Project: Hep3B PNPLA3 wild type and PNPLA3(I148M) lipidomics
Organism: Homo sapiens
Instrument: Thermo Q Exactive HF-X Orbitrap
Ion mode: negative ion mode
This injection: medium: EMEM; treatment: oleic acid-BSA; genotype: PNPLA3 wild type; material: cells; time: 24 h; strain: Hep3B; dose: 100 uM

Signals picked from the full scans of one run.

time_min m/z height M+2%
8.98 221.1543 9.3e4 -
8.98 842.6311 8.4e4 -
9.01 787.5226 2.1e5 -
9.01 216.8791 7.6e4 -
9.01 956.5611 5.3e4 -
9.03 1066.6532 9.3e4 -
9.03 378.9181 8.0e4 -
9.03 316.9475 7.2e4 -
9.04 1354.7839 2.4e5 36
9.04 514.8926 4.0e4 -
9.06 857.5255 1.1e5 -
9.06 758.4760 7.4e4 -
9.06 744.4889 4.0e4 -
9.07 816.5670 4.0e4 -
9.09 329.0324 1.4e5 -
9.09 430.0689 5.6e4 -
9.09 691.5553 5.0e4 -
9.09 834.5110 4.5e4 -
9.09 520.9098 3.9e4 -
9.11 718.5743 1.2e5 -
9.11 881.4764 1.0e5 -
9.11 783.5180 6.9e4 -
9.11 871.5470 5.0e4 -
9.11 730.4669 4.8e4 -
9.12 300.0963 1.4e5 -
9.12 275.0762 6.2e4 -
9.12 314.1120 5.0e4 -
9.14 869.5194 1.9e5 -
9.15 704.4664 2.6e5 15
9.15 663.4803 5.5e4 -
9.17 767.4870 1.2e5 -
9.17 842.5552 7.1e4 -
9.17 356.1439 4.2e4 -
9.18 749.5999 2.4e5 12
9.18 790.4852 1.2e5 -
9.18 875.5073 8.6e4 -
9.20 662.4765 1.3e5 -
9.20 943.4954 6.8e4 -
9.20 784.5202 6.3e4 -
9.21 214.4929 1.2e5 -
9.21 1011.4828 5.4e4 -
9.21 875.4608 5.2e4 -
9.23 701.5839 3.6e5 12
9.23 813.4908 2.3e5 -
9.23 681.6152 1.2e5 -
9.23 868.5707 7.4e4 -
9.23 876.5110 5.3e4 -
9.23 882.4809 5.2e4 -
9.23 732.5187 4.1e4 -
9.23 224.9987 3.9e4 -
9.24 863.5049 1.5e5 -
9.24 716.5317 7.5e4 -
9.24 931.4930 5.8e4 -
9.24 1017.5011 4.8e4 -
9.24 685.5604 3.9e4 -
9.26 729.6122 4.6e4 -
9.27 802.4649 6.7e4 -
9.27 859.5308 4.3e4 -
9.29 244.9851 1.3e5 -
9.29 794.5042 9.8e4 -
9.30 657.4986 1.1e5 -
9.30 846.5002 8.3e4 -
9.30 634.4452 7.5e4 -
9.30 595.3255 5.0e4 -
9.33 810.5319 2.2e5 13
9.33 898.5604 2.1e5 -
9.33 559.4005 7.7e4 -
9.33 743.4873 4.6e4 -
9.35 1054.6531 2.6e5 21
9.35 889.5214 1.3e5 -
9.35 957.5093 5.3e4 -
9.35 629.4426 4.3e4 -
9.35 204.9399 4.0e4 -
9.36 840.6207 3.9e4 -
9.38 771.5675 5.2e4 -
9.38 304.9138 4.0e4 -
9.39 831.5029 6.2e4 -
9.39 486.9965 4.5e4 -
9.39 678.4720 4.2e4 -
9.39 326.1875 3.9e4 -
9.41 940.5673 3.7e5 22
9.41 214.4881 7.7e4 -
9.41 788.5240 6.5e4 -
9.41 806.5339 5.5e4 -
9.41 1017.4963 4.8e4 -
9.41 1287.7416 4.3e4 -
9.41 212.9987 4.3e4 -
9.41 1305.0891 3.9e4 -
9.42 839.5057 2.7e5 21
9.42 949.5073 1.4e5 -
9.42 813.5405 1.2e5 -
9.42 907.4928 8.0e4 -
9.42 748.6162 4.7e4 -
9.42 730.4671 4.5e4 -
9.42 387.1028 4.5e4 -
9.44 810.5046 1.1e5 -
9.44 916.5324 9.8e4 -
9.44 1086.6789 7.7e4 -
9.44 975.4777 6.0e4 -
9.44 901.4771 5.8e4 -
9.44 313.2384 5.7e4 -
9.44 530.3096 4.8e4 -
9.44 297.2433 4.4e4 -
9.44 302.8275 4.0e4 -
9.44 495.4781 3.9e4 -
9.47 742.5484 3.0e5 -
9.47 836.5455 2.2e5 -
9.47 918.5459 9.4e4 -
9.47 946.4590 4.5e4 -
9.47 871.5487 4.4e4 -
9.48 816.5011 3.4e5 -
9.48 754.5042 1.3e5 -
9.48 884.4885 1.3e5 -
9.48 924.5751 5.2e4 -
9.48 765.5030 4.6e4 -
9.50 660.4611 3.1e5 -
9.50 952.4756 7.0e4 -
9.50 772.5665 5.6e4 -
9.50 369.3374 5.5e4 -
9.50 696.5427 5.1e4 -
9.50 250.9644 5.0e4 -
9.50 794.5677 4.4e4 -
9.50 1020.4638 4.3e4 -
9.50 630.4496 3.9e4 -
9.51 688.4921 3.2e5 -
9.51 866.5172 7.4e4 -
9.51 878.4720 6.6e4 -
9.51 792.5395 5.7e4 -
9.51 359.0708 5.3e4 -
9.51 242.9943 4.6e4 -
9.53 975.5223 1.3e5 -
9.54 1014.4459 5.7e4 -
9.54 818.5073 5.6e4 -
9.54 756.4820 5.4e4 -
9.54 540.4634 5.2e4 -
9.56 680.4662 2.0e5 -
9.56 608.4507 8.1e4 -
9.56 782.4974 7.1e4 -
9.56 953.4804 6.6e4 -
9.56 1043.5101 4.2e4 -
9.57 721.5507 2.8e5 -
9.57 828.4794 2.2e5 -
9.57 310.9309 5.5e4 -
9.57 874.4818 4.9e4 -
9.57 226.9655 4.9e4 -
9.59 706.4661 3.1e5 -
9.59 896.4663 1.1e5 -
9.59 890.4506 5.8e4 -
9.59 835.5400 5.4e4 -
9.59 964.4533 4.7e4 -
9.59 527.4666 3.9e4 -
9.60 869.5190 1.0e5 -
9.60 847.5483 6.9e4 -
9.60 807.4566 4.2e4 -
9.62 564.4033 2.3e5 -
9.62 733.5046 1.5e5 -
9.62 722.5531 1.1e5 -
9.62 666.4926 4.7e4 -
9.62 818.5553 4.2e4 -
9.63 744.5196 7.2e4 -
9.63 652.4556 5.4e4 -
9.65 874.5607 3.1e5 -
9.65 771.5774 6.0e4 -
9.65 312.1720 3.9e4 -
9.66 910.5040 1.3e5 -
9.66 972.4741 4.9e4 -
9.66 730.5039 4.0e4 -
9.68 978.4923 5.9e4 -
9.69 876.5661 5.2e4 -
9.69 271.2279 4.5e4 -
9.71 854.4951 2.3e5 29
9.71 952.2357 1.2e5 -
9.71 951.2345 1.2e5 -
9.71 774.6121 7.4e4 -
9.71 223.0280 7.1e4 -
9.71 770.5371 4.6e4 -
9.71 990.4666 4.5e4 -
9.73 715.5116 1.5e5 -
9.73 922.4830 9.1e4 -
9.73 893.5348 8.1e4 -
9.73 904.4864 7.9e4 -
9.73 901.5041 6.9e4 -
9.73 984.4545 4.9e4 -
9.73 462.3224 4.9e4 -
9.74 780.5184 1.3e5 -
9.74 775.6162 7.2e4 -
9.74 302.8298 5.1e4 -
9.74 499.4350 5.0e4 -
9.75 1084.6634 2.6e5 33
9.75 993.4917 1.4e5 -
9.75 1339.7339 1.1e5 -
9.75 754.4643 6.7e4 -
9.77 793.5032 2.2e5 -
9.77 207.0882 8.3e4 -
9.77 911.5073 6.6e4 -
9.77 329.2331 4.6e4 -
9.79 573.4160 1.7e5 -
9.79 1225.7414 1.0e5 -
9.79 248.9525 6.6e4 -
9.79 1587.0473 6.4e4 -
